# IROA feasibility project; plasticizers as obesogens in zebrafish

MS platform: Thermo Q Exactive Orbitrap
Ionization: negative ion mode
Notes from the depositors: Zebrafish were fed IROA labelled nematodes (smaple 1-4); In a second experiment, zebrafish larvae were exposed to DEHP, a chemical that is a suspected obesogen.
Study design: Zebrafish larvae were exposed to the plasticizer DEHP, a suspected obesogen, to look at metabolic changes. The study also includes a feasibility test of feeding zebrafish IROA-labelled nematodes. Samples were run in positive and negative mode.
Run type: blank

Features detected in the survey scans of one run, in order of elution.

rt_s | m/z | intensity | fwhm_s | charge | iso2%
236 | 330.923 | 2.0e4 | 3 | - | -
236 | 116.035 | 9.3e3 | 8 | - | -
236 | 103.999 | 1.5e4 | 6 | - | -
236 | 149.009 | 1.6e4 | 4 | - | -
237 | 286.934 | 2.1e4 | 2 | - | -
237 | 78.958 | 1.9e4 | 2 | - | -
237 | 162.839 | 1.9e4 | 1 | - | -
237 | 198.894 | 2.1e4 | 2 | - | -
237 | 180.999 | 1.8e4 | 2 | - | -
237 | 100.988 | 7.0e4 | 2 | - | -
237 | 102.020 | 1.5e4 | 7 | - | -
238 | 219.893 | 2.3e4 | 2 | - | -
238 | 115.999 | 2.2e4 | 3 | - | -
238 | 212.966 | 1.5e4 | 10 | - | -
238 | 94.980 | 1.4e4 | 6 | - | -
238 | 91.995 | 1.3e4 | 3 | - | -
238 | 262.893 | 8.6e3 | 6 | - | -
239 | 114.990 | 1.6e4 | 5 | - | -
239 | 229.916 | 1.3e4 | 2 | - | -
239 | 298.916 | 2.0e4 | 2 | - | -
240 | 269.855 | 1.5e4 | 4 | - | -
240 | 160.842 | 1.4e4 | 3 | - | -
240 | 102.949 | 1.2e4 | 1 | - | -
240 | 150.983 | 8.6e3 | 7 | - | -
240 | 144.992 | 8.5e3 | 5 | - | -
240 | 642.859 | 1.4e4 | 2 | - | -
240 | 128.959 | 8.7e3 | 5 | - | -
241 | 157.979 | 2.0e4 | 2 | - | -
241 | 100.988 | 7.5e4 | 3 | - | -
241 | 259.876 | 3.3e4 | 6 | - | -
241 | 148.025 | 2.4e4 | 4 | - | -
241 | 308.930 | 1.7e4 | 3 | - | -
242 | 116.986 | 3.8e4 | 2 | - | -
242 | 252.984 | 1.4e4 | 2 | - | -
242 | 88.902 | 7.3e4 | 2 | - | -
242 | 340.937 | 2.4e4 | 5 | - | -
242 | 263.939 | 2.0e4 | 2 | - | -
242 | 129.976 | 1.5e4 | 1 | - | -
242 | 130.014 | 2.7e4 | 2 | - | -
242 | 160.842 | 1.8e4 | 1 | - | -
242 | 117.018 | 1.6e4 | 2 | - | -
243 | 140.986 | 2.6e4 | 7 | - | -
243 | 116.951 | 1.3e4 | 3 | - | -
243 | 270.917 | 8.5e3 | 3 | - | -
244 | 310.917 | 1.3e4 | 5 | - | -
244 | 111.020 | 8.7e3 | 11 | - | -
244 | 140.981 | 8.5e3 | 5 | - | -
244 | 196.921 | 6.4e4 | 327 | - | -
244 | 102.949 | 1.7e4 | 10 | - | -
244 | 146.010 | 1.6e4 | 2 | - | -
244 | 238.913 | 8.9e3 | 9 | - | -
245 | 308.930 | 2.6e4 | 1 | - | -
245 | 101.007 | 1.6e4 | 9 | - | -
245 | 334.877 | 1.4e4 | 1 | - | -
246 | 229.963 | 1.7e4 | 5 | - | -
246 | 170.921 | 1.7e4 | 1 | - | -
246 | 126.944 | 1.2e4 | 3 | - | -
246 | 310.932 | 2.2e4 | 3 | - | -
246 | 203.983 | 1.4e4 | 1 | - | -
246 | 208.947 | 2.9e4 | 5 | - | -
246 | 82.971 | 1.6e4 | 2 | - | -
246 | 100.988 | 7.2e4 | 4 | - | -
246 | 148.944 | 1.7e4 | 2 | - | -
247 | 88.901 | 7.1e4 | 2 | - | -
248 | 129.976 | 9.2e3 | 2 | - | -
248 | 146.966 | 1.0e4 | 7 | - | -
248 | 419.906 | 1.9e4 | 1 | - | -
248 | 118.987 | 5.2e4 | 275 | - | -
248 | 157.979 | 2.0e4 | 2 | - | -
249 | 116.986 | 4.2e4 | 2 | - | -
249 | 219.949 | 1.7e4 | 1 | - | -
249 | 536.897 | 1.5e4 | 2 | - | -
249 | 100.988 | 5.5e4 | 1 | - | -
249 | 231.978 | 1.8e4 | 4 | - | -
249 | 120.002 | 1.7e4 | 2 | - | -
250 | 211.981 | 1.7e4 | 4 | - | -
250 | 642.859 | 8.6e3 | 2 | - | -
250 | 198.895 | 2.1e4 | 1 | - | -
250 | 149.009 | 1.3e4 | 3 | - | -
250 | 136.932 | 1.7e4 | 1 | - | -
251 | 419.906 | 1.4e4 | 3 | - | -
251 | 140.981 | 1.2e4 | 4 | - | -
251 | 252.907 | 8.8e3 | 3 | - | -
251 | 117.018 | 1.1e4 | 8 | - | -
251 | 100.988 | 7.0e4 | 2 | - | -
252 | 162.839 | 1.5e4 | 2 | - | -
252 | 316.948 | 1.3e4 | 1 | - | -
252 | 100.988 | 6.9e4 | 1 | - | -
253 | 226.928 | 1.7e4 | 1 | - | -
253 | 298.916 | 2.2e4 | 1 | - | -
253 | 258.971 | 1.6e4 | 5 | - | -
253 | 146.009 | 8.4e3 | 3 | - | -
253 | 100.988 | 6.4e4 | 2 | - | -
253 | 130.014 | 1.9e4 | 1 | - | -
253 | 352.931 | 2.2e4 | 2 | - | -
253 | 170.922 | 1.5e4 | 2 | - | -
254 | 150.983 | 8.6e3 | 7 | - | -
254 | 102.020 | 1.5e4 | 6 | - | -
254 | 230.976 | 2.0e4 | 2 | - | -
254 | 334.877 | 1.9e4 | 1 | - | -
